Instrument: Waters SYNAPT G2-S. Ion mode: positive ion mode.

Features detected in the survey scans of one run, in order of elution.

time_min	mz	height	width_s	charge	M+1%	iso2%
4.07	159.117	8.3e2	5	-	-	-
4.07	309.167	7.8e2	6	-	-	-
4.07	247.132	7.7e2	10	-	-	-
4.07	213.148	6.8e2	6	-	-	-
4.07	121.101	6.7e2	8	-	-	-
4.07	293.136	6.0e2	10	-	-	-
4.07	339.178	5.3e2	5	-	-	-
4.07	118.066	5.2e2	5	-	-	-
4.07	153.128	4.9e2	5	-	-	-
4.07	242.138	4.3e2	5	-	-	-
4.07	321.167	3.6e2	7	-	-	-
4.07	287.055	3.6e2	6	-	-	-
4.08	444.223	1.5e3	3	-	-	-
4.08	463.087	1.2e3	5	-	-	-
4.08	258.170	9.0e2	5	-	-	-
4.08	297.168	8.9e2	6	-	-	-
4.08	165.091	8.3e2	6	-	-	-
4.08	465.151	7.2e2	3	-	-	-
4.08	223.095	6.9e2	5	-	-	-
4.08	280.153	6.7e2	6	-	-	-
4.08	137.097	6.7e2	8	-	-	-
4.08	151.076	6.6e2	5	-	-	-
4.08	253.141	6.3e2	7	-	-	-
4.08	221.153	5.1e2	9	-	-	-
4.08	131.087	4.4e2	10	-	-	-
4.08	301.073	4.2e2	10	-	-	-
4.08	163.112	3.9e2	12	-	-	-
4.10	165.055	2.3e3	4	-	-	-
4.10	349.126	2.1e3	4	1	17	-
4.10	207.066	2.0e3	8	-	-	-
4.10	295.151	8.7e2	10	-	-	-
4.10	425.214	7.1e2	7	-	-	-
4.10	178.087	6.2e2	5	-	-	-
4.10	132.081	4.7e2	8	-	-	-
4.12	347.113	1.3e3	5	-	-	-
4.12	267.120	8.1e2	10	-	-	-
4.12	252.159	6.6e2	10	-	-	-
4.12	283.059	6.1e2	4	-	-	-
4.14	309.086	1.6e3	6	-	-	-
4.14	270.170	9.7e2	4	-	-	-
4.14	252.164	5.9e2	17	-	-	-
4.15	485.119	1.6e3	5	1	24	-
4.15	261.113	1.4e3	4	-	-	-
4.15	243.102	8.6e2	4	-	-	-
4.15	113.060	3.7e2	4	-	-	-
4.17	231.076	2.8e3	5	1	15	60
4.17	325.150	2.5e3	5	-	-	-
4.17	308.147	1.2e3	5	-	-	-
4.17	177.164	9.6e2	4	-	-	-
4.17	211.170	7.3e2	5	-	-	-
4.17	281.172	6.0e2	8	-	-	-
4.17	165.128	3.9e2	15	-	-	-
4.17	158.003	3.6e2	9	-	-	-
4.19	229.123	1.9e3	5	-	-	-
4.19	240.160	1.2e3	4	-	-	-
4.19	220.170	5.9e2	4	-	-	-
4.19	149.060	5.9e2	11	-	-	-
4.19	411.161	4.8e2	7	-	-	-
4.19	147.117	4.8e2	12	-	-	-
4.19	221.154	4.5e2	7	-	-	-
4.20	268.153	1.0e3	7	-	-	-
4.20	250.145	5.9e2	6	-	-	-
4.20	145.030	4.4e2	17	-	-	-
4.22	151.112	7.9e2	6	-	-	-
4.22	290.137	4.7e2	7	-	-	-
4.24	385.183	9.7e2	12	1	18	-
4.26	251.162	3.1e3	7	-	-	-
4.27	198.113	5.0e2	3	-	-	-
4.27	373.241	4.4e2	7	-	-	-
4.29	133.102	8.1e2	10	-	-	-
4.29	131.086	4.7e2	7	-	-	-
4.29	167.107	3.8e2	4	-	-	-
4.31	407.167	4.2e3	6	1	26	4
4.31	191.143	3.8e3	7	1	17	-
4.31	173.133	1.7e3	6	1	16	-
4.31	485.190	1.3e3	5	-	-	-
4.34	372.237	2.1e3	9	-	-	-
4.34	209.154	1.3e3	6	-	-	-
4.34	423.136	1.2e3	6	-	-	-
4.34	367.175	1.1e3	5	-	-	-
4.34	301.072	8.0e2	8	-	-	-
4.34	135.081	7.9e2	5	-	-	-
4.34	109.065	6.7e2	7	-	-	-
4.34	130.051	6.0e2	10	-	-	-
4.34	334.205	5.7e2	7	-	-	-
4.34	109.101	5.2e2	6	-	-	-
4.34	231.137	5.0e2	9	-	-	-
4.34	194.118	4.6e2	18	-	-	-
4.34	212.070	3.6e2	7	-	-	-
4.35	237.147	2.8e3	6	-	-	-
4.35	308.146	1.5e3	5	-	-	-
4.35	476.193	1.0e3	5	-	-	-
4.35	167.108	9.4e2	6	-	-	-
4.35	137.133	8.7e2	5	-	-	-
4.35	394.222	6.6e2	6	-	-	-
4.35	415.193	5.6e2	6	-	-	-
4.35	181.123	4.3e2	8	-	-	-
4.35	279.158	4.2e2	16	-	-	-
4.35	233.117	3.7e2	16	-	-	-
4.35	159.117	3.6e2	8	-	-	-
4.37	207.100	1.0e3	7	-	-	-
4.37	297.145	5.2e2	48	-	-	-
4.39	299.128	1.2e3	5	-	-	-
4.39	268.155	9.8e2	6	-	-	-
4.39	281.117	5.7e2	5	-	-	-
4.39	151.111	4.4e2	8	-	-	-
4.39	250.145	4.4e2	4	-	-	-
4.39	154.063	3.6e2	4	-	-	-
4.40	195.101	6.8e2	5	-	-	-
4.40	286.106	5.9e2	5	-	-	-
4.40	301.068	5.2e2	7	-	-	-
4.40	163.075	4.2e2	4	-	-	-
4.40	272.150	3.8e2	6	-	-	-
4.42	275.091	1.5e3	5	-	-	-
4.42	379.137	1.5e3	6	-	-	-
4.42	107.050	3.7e2	6	-	-	-
4.42	331.209	3.6e2	8	-	-	-
4.44	497.068	1.1e3	3	-	-	-
4.44	259.095	7.2e2	4	-	-	-
4.44	475.088	7.1e2	4	-	-	-
4.47	369.026	3.6e2	14	-	-	-
4.49	293.021	5.0e2	5	-	-	-
4.51	277.047	5.2e3	5	1	16	-
4.51	412.142	4.9e3	6	1	24	9
4.51	325.212	1.5e3	5	1	24	-
4.51	239.059	1.4e3	4	-	-	-
4.51	458.203	9.4e2	4	-	-	-
4.51	265.143	9.3e2	13	-	-	-
4.51	236.110	7.0e2	5	-	-	-
4.51	188.108	5.9e2	6	-	-	-
4.51	299.090	5.8e2	5	-	-	-
4.51	165.091	5.7e2	7	-	-	-
4.51	223.094	4.9e2	6	-	-	-
4.51	339.019	4.9e2	4	-	-	-
4.51	173.084	4.1e2	5	-	-	-
4.51	263.164	4.1e2	12	-	-	-
4.51	199.076	3.7e2	4	-	-	-
4.52	364.139	1.6e3	6	1	22	-
4.52	218.211	1.1e3	4	-	-	-
4.52	299.128	9.0e2	5	-	-	-
4.52	322.125	8.3e2	5	-	-	-
4.52	396.110	7.7e2	5	-	-	-
4.52	390.121	7.1e2	7	-	-	-
4.54	257.081	5.4e3	4	1	13	-
4.54	372.237	7.6e2	5	-	-	-
4.54	267.157	7.4e2	5	-	-	-
4.54	125.986	6.2e2	48	-	-	-
4.54	441.246	5.2e2	4	-	-	-
4.54	247.132	5.0e2	12	-	-	-
4.54	163.040	4.7e2	6	-	-	-
4.54	251.126	3.7e2	9	-	-	-
4.56	144.992	1.0e3	64	-	-	-
4.56	214.918	4.1e2	19	-	-	-
4.56	720.413	3.7e2	4	-	-	-
4.58	353.065	1.1e3	6	-	-	-
4.58	130.008	3.6e2	14	-	-	-
4.60	273.076	1.2e3	19	-	-	-
4.60	194.119	7.7e2	6	-	-	-
4.60	232.989	4.7e2	8	-	-	-
4.60	353.033	4.5e2	11	-	-	-
4.62	226.144	1.6e3	6	-	-	-
4.62	266.137	7.2e2	6	-	-	-
4.62	363.135	5.2e2	7	-	-	-
4.62	390.155	4.8e2	8	-	-	-
4.64	406.186	2.1e3	6	-	-	-
4.64	232.181	9.5e2	6	-	-	-
4.64	276.170	5.4e2	4	-	-	-
4.66	150.091	1.4e3	5	-	-	-
4.66	168.102	4.8e2	5	-	-	-
4.66	145.031	4.7e2	16	-	-	-
4.67	285.075	2.0e3	5	1	16	-
4.67	253.177	1.3e3	6	-	-	-
4.67	461.109	4.9e2	5	-	-	-
4.71	269.081	8.0e3	5	1	19	-
4.71	467.096	1.0e3	5	1	26	-
4.71	447.091	6.4e2	7	-	-	-
4.72	200.128	2.7e3	5	1	16	-
4.72	193.159	6.9e2	4	-	-	-
4.72	175.148	6.4e2	6	-	-	-
4.72	256.155	4.3e2	3	-	-	-
4.72	415.131	4.0e2	4	-	-	-
4.72	359.172	4.0e2	4	-	-	-
4.74	399.163	9.2e2	4	-	-	-
4.74	201.149	7.2e2	4	-	-	-
4.74	116.976	5.3e2	15	-	-	-
4.74	409.180	4.1e2	6	-	-	-
4.74	141.959	4.1e2	30	-	-	-
4.74	165.127	3.6e2	6	-	-	-
4.76	344.152	5.7e2	23	-	-	-
4.76	192.048	5.2e2	4	-	-	-
4.78	260.073	5.5e2	3	-	-	-
4.79	239.059	1.4e3	5	-	-	-
4.79	323.183	7.4e2	7	-	-	-
4.79	253.154	6.8e2	5	-	-	-
4.79	287.055	6.4e2	6	-	-	-
4.79	285.114	3.7e2	7	-	-	-
4.79	251.139	3.7e2	4	-	-	-
4.81	249.146	1.4e3	5	-	-	-
4.81	223.095	6.5e2	5	-	-	-
4.81	397.125	6.3e2	4	-	-	-
